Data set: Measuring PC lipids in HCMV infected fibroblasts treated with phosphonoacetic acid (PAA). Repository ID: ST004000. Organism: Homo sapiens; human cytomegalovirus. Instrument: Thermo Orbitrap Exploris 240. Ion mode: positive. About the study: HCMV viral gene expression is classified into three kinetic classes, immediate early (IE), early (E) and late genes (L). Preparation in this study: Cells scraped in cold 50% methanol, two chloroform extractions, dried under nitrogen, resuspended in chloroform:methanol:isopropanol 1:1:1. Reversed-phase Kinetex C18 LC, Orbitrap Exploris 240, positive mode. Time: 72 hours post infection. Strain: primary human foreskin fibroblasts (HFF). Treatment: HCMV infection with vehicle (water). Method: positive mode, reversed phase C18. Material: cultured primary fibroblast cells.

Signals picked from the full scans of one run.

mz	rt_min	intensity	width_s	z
788.6163	12.04	7.2e4	11	-
707.4910	12.04	6.6e4	11	-
1647.4469	12.05	8.2e5	5	1
758.6809	12.05	7.7e5	5	1
800.7272	12.05	5.6e5	5	-
1646.4467	12.05	5.0e5	4	-
738.7117	12.05	3.2e5	5	1
1009.8987	12.05	2.8e5	8	-
1008.8948	12.05	2.6e5	11	-
994.8793	12.05	2.5e5	7	1
980.8631	12.05	2.0e5	8	1
711.6824	12.05	1.1e5	12	-
277.1797	12.05	8.9e4	13	-
732.5523	12.05	8.0e4	13	-
659.5732	12.07	6.5e5	5	1
654.6184	12.07	4.3e5	5	1
696.6655	12.07	4.0e5	5	1
786.7120	12.07	3.6e5	5	1
772.6963	12.07	3.4e5	5	-
721.5895	12.07	2.5e5	5	-
702.8635	12.07	1.1e5	14	-
311.2341	12.07	1.0e5	7	-
324.2467	12.07	9.8e4	12	-
675.5470	12.07	8.6e4	4	-
946.8787	12.09	6.3e5	8	1
956.8637	12.09	2.8e5	10	1
826.7437	12.09	1.9e5	6	1
867.7414	12.09	1.9e5	9	-
798.7118	12.09	1.8e5	5	-
952.8221	12.09	1.2e5	6	-
596.6087	12.09	1.2e5	12	-
379.9165	12.09	8.4e4	8	-
300.0722	12.09	8.4e4	7	-
742.6494	12.10	8.3e5	5	1
984.8946	12.10	5.1e5	20	-
942.8478	12.10	4.3e5	12	1
784.6962	12.10	2.9e5	5	1
747.6048	12.10	1.0e5	5	-
306.2903	12.10	9.1e4	8	-
971.8826	12.12	2.3e5	17	-
812.7278	12.12	1.2e5	4	-
640.2973	12.12	1.1e5	21	-
526.4308	12.12	1.0e5	8	-
467.3826	12.12	6.5e4	6	-
829.7255	12.13	6.4e5	4	1
819.5168	12.13	3.4e5	19	-
507.3872	12.13	2.5e5	24	-
845.6994	12.13	2.4e5	6	1
279.0932	12.13	1.8e5	12	-
871.6478	12.13	1.5e5	23	1
868.7446	12.13	1.1e5	6	-
517.4464	12.13	8.8e4	9	-
593.5975	12.15	1.1e5	6	-
778.5546	12.15	9.4e4	5	-
912.8011	12.17	1.1e5	9	-
251.1640	12.17	6.6e4	7	-
776.7278	12.18	7.9e5	10	1
748.6967	12.18	6.1e5	9	1
762.7124	12.18	4.3e5	10	1
888.8012	12.20	5.4e5	11	1
697.5893	12.20	4.8e5	7	1
239.2248	12.20	1.5e5	5	-
871.7149	12.21	8.2e5	7	1
680.6338	12.21	4.3e5	6	1
1323.1765	12.21	2.9e5	4	-
1480.3250	12.21	2.7e5	5	1
226.2167	12.21	2.2e5	6	-
1246.0173	12.21	1.7e5	6	1
973.8980	12.21	1.6e5	9	-
472.4361	12.21	1.4e5	4	-
698.6809	12.23	7.6e5	5	-
1037.8505	12.23	4.6e5	5	1
663.5477	12.23	4.6e5	5	-
1289.1352	12.23	4.0e5	4	-
713.6959	12.23	3.6e5	12	-
625.6431	12.23	2.7e5	7	-
653.6744	12.23	2.2e5	30	-
544.4356	12.23	2.0e5	12	-
258.1798	12.23	1.8e5	8	-
225.2092	12.23	1.6e5	16	-
760.6962	12.25	7.1e5	5	1
723.6048	12.25	6.0e5	5	1
802.7433	12.25	3.7e5	5	-
788.7275	12.25	3.2e5	5	-
774.7127	12.25	3.2e5	6	-
228.2322	12.25	1.8e5	29	-
466.3799	12.28	5.8e5	93	-
905.7564	12.28	2.6e5	17	-
256.0460	12.28	2.5e5	50	-
1720.4668	12.29	5.6e5	5	1
970.8790	12.29	4.3e5	19	-
1532.3581	12.29	3.5e5	7	1
261.1485	12.29	3.4e5	53	-
697.6524	12.29	2.7e5	7	-
243.2107	12.31	7.3e5	4	-
287.2732	12.31	5.8e5	6	-
259.2421	12.31	4.4e5	5	-
832.2399	12.31	4.3e5	10	-
257.2264	12.31	4.2e5	8	-
303.2253	12.31	4.1e5	40	-
203.1794	12.31	3.8e5	5	-
215.1794	12.31	3.7e5	5	-
985.8983	12.31	3.4e5	21	-
532.4357	12.31	2.7e5	50	-
313.2888	12.31	2.6e5	5	-
532.3991	12.31	2.5e5	10	-
506.4203	12.31	2.3e5	12	-
217.1949	12.31	2.3e5	6	-
294.9388	12.31	2.3e5	20	-
415.2724	12.31	2.3e5	28	-
778.5893	12.31	2.1e5	9	-
686.2016	12.31	2.0e5	12	-
651.6069	12.33	7.6e5	5	-
798.5878	12.33	7.1e5	12	1
809.5637	12.33	3.8e5	5	-
681.4831	12.33	3.6e5	12	-
950.8171	12.33	2.9e5	10	1
834.2387	12.33	2.8e5	8	-
229.1951	12.33	1.8e5	10	-
423.3256	12.33	1.7e5	13	-
838.7853	12.34	6.7e5	5	1
639.6589	12.34	3.5e5	47	-
458.4205	12.34	3.1e5	8	-
495.4137	12.34	3.0e5	21	-
665.4599	12.34	2.9e5	29	-
210.2046	12.34	2.9e5	13	-
481.3981	12.34	2.8e5	13	-
472.4360	12.34	2.7e5	6	-
279.0933	12.34	2.3e5	7	-
950.9001	12.34	2.0e5	11	-
706.6492	12.36	4.8e5	5	-
1308.2364	12.37	3.2e5	4	-
490.3889	12.37	1.7e5	8	-
201.2043	12.37	8.5e4	6	-
996.8945	12.39	4.5e5	9	1
968.8637	12.39	4.1e5	12	1
923.7460	12.39	3.6e5	6	-
953.8342	12.39	2.7e5	7	1
814.7424	12.39	2.0e5	8	-
931.7717	12.39	1.9e5	12	1
808.7751	12.39	1.7e5	5	-
520.4355	12.39	9.4e4	12	-
1010.9104	12.41	4.4e5	12	1
786.7120	12.41	4.2e5	5	1
828.7588	12.41	3.1e5	5	1
982.8799	12.41	3.0e5	6	1
661.5891	12.41	2.7e5	7	-
800.7279	12.41	2.0e5	6	-
749.6205	12.41	2.0e5	5	-
447.3466	12.41	1.0e5	21	-
949.8984	12.42	4.1e5	6	-
835.5796	12.42	1.2e5	6	-
274.2741	12.42	1.2e5	9	-
489.3131	12.42	9.2e4	17	-
952.8321	12.44	3.4e5	10	-
652.6713	12.44	3.4e5	52	-
715.5787	12.44	3.4e5	6	1
721.6605	12.44	3.0e5	6	-
869.7558	12.44	1.6e5	6	1
383.3674	12.44	1.4e5	8	-
422.3262	12.44	1.1e5	8	-
1022.9111	12.44	9.1e4	8	-
610.6244	12.44	8.2e4	8	-
221.1172	12.44	8.2e4	11	-
593.5977	12.44	7.9e4	10	-
705.4211	12.44	7.0e4	7	-
1089.8820	12.45	2.0e5	8	1
994.8793	12.45	1.6e5	8	-
1036.9266	12.45	1.5e5	11	1
575.1751	12.45	8.9e4	10	-
918.8842	12.45	8.6e4	7	-
485.4675	12.45	7.5e4	7	-
662.5923	12.47	1.0e5	8	-
512.4152	12.47	7.9e4	11	-
498.2429	12.47	7.1e4	6	-
213.2044	12.47	5.9e4	7	-
974.9072	12.50	4.2e5	13	1
1795.4848	12.50	3.5e5	5	1
362.9263	12.50	1.6e5	51	-
895.7726	12.50	1.5e5	7	-
226.2166	12.50	1.5e5	18	-
826.7439	12.50	1.1e5	4	-
1801.4810	12.50	1.1e5	4	-
230.2114	12.50	9.6e4	10	-
624.2358	12.50	8.8e4	9	-
624.8470	12.50	8.7e4	18	-
590.4780	12.50	7.6e4	13	-
1822.4972	12.52	1.4e5	5	1
834.7904	12.52	1.2e5	7	-
907.2595	12.52	1.2e5	14	1
443.2195	12.52	8.7e4	8	-
840.7577	12.52	8.3e4	4	-
770.6809	12.53	6.2e5	6	1
929.8339	12.53	5.5e5	25	-
812.7278	12.53	2.9e5	5	-
820.5207	12.53	1.7e5	15	-
675.6047	12.53	1.7e5	6	-
854.7740	12.53	1.4e5	4	1
312.3262	12.53	1.1e5	40	-
827.7475	12.53	1.0e5	4	-
